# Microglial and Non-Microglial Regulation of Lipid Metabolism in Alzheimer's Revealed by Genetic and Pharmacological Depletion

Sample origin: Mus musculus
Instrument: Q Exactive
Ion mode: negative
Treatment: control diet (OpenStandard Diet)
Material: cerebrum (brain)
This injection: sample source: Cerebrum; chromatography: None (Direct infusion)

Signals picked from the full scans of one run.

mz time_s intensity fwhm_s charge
766.412 173 1.2e4 6 -
730.546 173 1.2e4 4 -
689.459 173 1.4e4 5 -
603.250 173 1.4e4 14 -
966.916 173 1.4e4 5 -
681.471 173 1.4e4 21 -
777.440 173 1.3e4 4 -
688.390 173 1.3e4 7 -
910.430 173 1.1e4 10 -
824.959 174 1.2e4 8 -
651.947 174 1.4e4 10 -
588.301 174 1.3e4 13 -
792.952 174 1.2e4 8 -
878.893 175 2.0e4 18 -
693.943 175 1.6e4 15 -
784.547 175 1.4e4 12 -
688.947 175 1.2e4 7 -
635.448 176 1.7e4 5 -
633.324 177 1.6e4 6 -
874.956 177 1.1e4 3 -
730.952 177 1.1e4 7 -
574.331 177 1.1e4 6 -
649.278 178 1.6e4 31 -
577.372 178 1.1e4 6 -
592.451 178 9.8e3 3 -
792.542 178 1.6e4 5 -
802.956 178 1.4e4 6 -
894.888 178 1.2e4 4 -
702.963 178 1.2e4 4 -
888.934 178 1.1e4 5 -
904.615 179 2.3e4 13 -
711.902 179 1.8e4 5 -
890.950 179 1.8e4 7 -
645.386 179 1.7e4 23 -
910.551 179 1.6e4 9 -
700.525 179 1.3e4 11 -
966.915 179 1.3e4 5 -
622.956 179 1.2e4 6 -
624.298 179 9.7e3 6 -
578.912 180 1.4e4 5 -
916.919 180 1.4e4 4 -
570.362 180 9.2e3 5 -
775.437 181 1.5e4 8 -
797.530 181 1.4e4 5 -
906.924 181 1.3e4 9 -
642.961 181 1.2e4 5 -
792.951 182 8.5e3 3 -
924.928 184 2.1e4 4 -
704.959 184 1.3e4 10 -
586.495 184 1.2e4 6 -
727.443 184 1.8e4 17 -
982.863 184 1.8e4 15 -
966.916 184 1.7e4 2 -
618.446 184 1.7e4 21 -
574.975 184 1.5e4 7 -
948.859 184 1.5e4 28 -
559.456 184 1.4e4 5 -
982.841 184 1.2e4 10 -
790.956 184 1.2e4 7 -
685.448 184 1.1e4 5 -
769.531 185 2.3e4 11 1
812.538 185 2.3e4 7 -
757.935 185 1.9e4 8 -
723.494 185 1.7e4 10 -
784.936 185 1.6e4 5 -
695.907 185 1.6e4 12 -
641.461 185 1.6e4 10 -
892.946 185 1.5e4 5 -
698.491 185 1.3e4 5 -
569.368 185 1.3e4 12 -
594.238 185 1.2e4 5 -
874.955 185 1.2e4 15 -
727.546 185 1.2e4 11 -
894.888 185 1.0e4 2 -
986.931 185 2.3e4 13 -
890.636 185 2.2e4 16 -
565.518 185 2.0e4 5 -
738.958 185 1.8e4 8 -
768.428 185 1.7e4 24 -
928.890 185 1.6e4 3 -
832.605 185 1.5e4 10 -
973.834 185 1.4e4 14 -
774.961 185 1.4e4 5 -
613.300 185 1.4e4 12 -
681.471 185 1.4e4 11 -
806.545 185 1.3e4 12 -
624.971 185 1.3e4 13 -
615.409 185 1.3e4 5 -
581.432 185 1.2e4 4 -
740.960 185 1.2e4 6 -
795.900 185 1.1e4 5 -
730.546 185 1.1e4 5 -
944.884 186 1.9e4 17 -
728.557 186 1.7e4 10 -
842.948 186 1.6e4 9 -
872.839 186 1.6e4 10 -
723.576 186 1.5e4 4 -
604.324 186 1.5e4 3 -
866.503 186 1.5e4 7 -
844.641 186 1.4e4 8 -
650.401 186 1.4e4 10 -
620.864 186 1.4e4 20 -
692.958 186 1.3e4 5 -
631.330 186 1.2e4 5 -
720.470 186 1.1e4 5 -
680.361 186 1.1e4 9 -
674.374 186 1.7e4 8 -
670.957 186 1.5e4 9 -
693.944 186 1.4e4 9 -
765.566 186 1.4e4 14 -
585.471 186 1.4e4 5 -
918.945 186 1.3e4 12 -
613.429 186 1.3e4 5 -
737.492 186 1.3e4 4 -
813.547 186 1.3e4 4 -
645.433 186 1.3e4 5 -
840.953 186 1.3e4 5 -
571.383 186 1.2e4 13 -
679.658 186 1.2e4 5 -
630.265 186 1.1e4 6 -
798.535 187 1.8e4 8 -
862.652 187 1.7e4 7 -
738.505 187 1.6e4 14 -
742.955 187 1.5e4 12 -
633.324 187 1.4e4 8 -
825.434 187 1.4e4 7 -
737.591 187 1.4e4 11 -
794.567 187 1.2e4 9 -
573.375 188 1.6e4 11 -
585.451 188 1.5e4 6 -
711.902 189 1.5e4 8 -
559.471 189 1.3e4 3 -
577.261 189 1.2e4 3 -
957.786 189 1.1e4 7 -
571.310 189 1.0e4 6 -
891.640 190 1.2e4 6 -
892.945 190 1.2e4 4 -
629.353 190 1.2e4 4 -
599.414 190 1.1e4 5 -
705.295 190 1.0e4 5 -
844.560 190 1.4e4 14 -
916.919 190 1.4e4 3 -
659.401 190 1.3e4 6 -
872.839 190 1.2e4 4 -
970.841 190 9.1e3 5 -
568.450 190 8.6e3 5 -
751.436 190 8.3e3 5 -
586.862 191 1.5e4 7 -
588.301 191 1.3e4 4 -
894.888 191 1.2e4 5 -
552.191 191 1.0e4 5 -
861.943 192 1.4e4 11 -
961.937 192 1.2e4 7 -
940.946 192 1.2e4 11 -
577.373 194 1.3e4 4 -
574.331 194 1.1e4 4 -
699.494 194 1.0e4 4 -
626.967 194 7.0e3 4 -
948.838 216 2.2e4 6 -
602.969 218 2.1e4 5 -
807.547 221 2.2e4 4 -
852.572 221 2.1e4 2 -
984.813 222 2.3e4 8 -
552.191 222 2.2e4 3 -
830.531 223 2.0e4 7 -
589.409 223 2.1e4 12 -
568.537 224 2.3e4 4 -
724.498 224 2.2e4 4 -
835.622 226 2.3e4 3 -
642.961 227 2.1e4 3 -
574.955 227 2.2e4 4 -
680.361 228 2.1e4 4 -
745.556 228 2.1e4 4 -
769.390 229 1.9e4 3 -
724.265 232 1.9e4 3 -
625.292 233 2.3e4 6 -
818.527 234 1.9e4 5 -
684.942 234 2.2e4 4 -
587.368 235 2.2e4 3 -
682.475 235 2.0e4 4 -
657.532 235 1.8e4 5 -
882.847 236 2.1e4 6 -
758.531 236 2.0e4 4 -
597.471 238 1.9e4 5 -
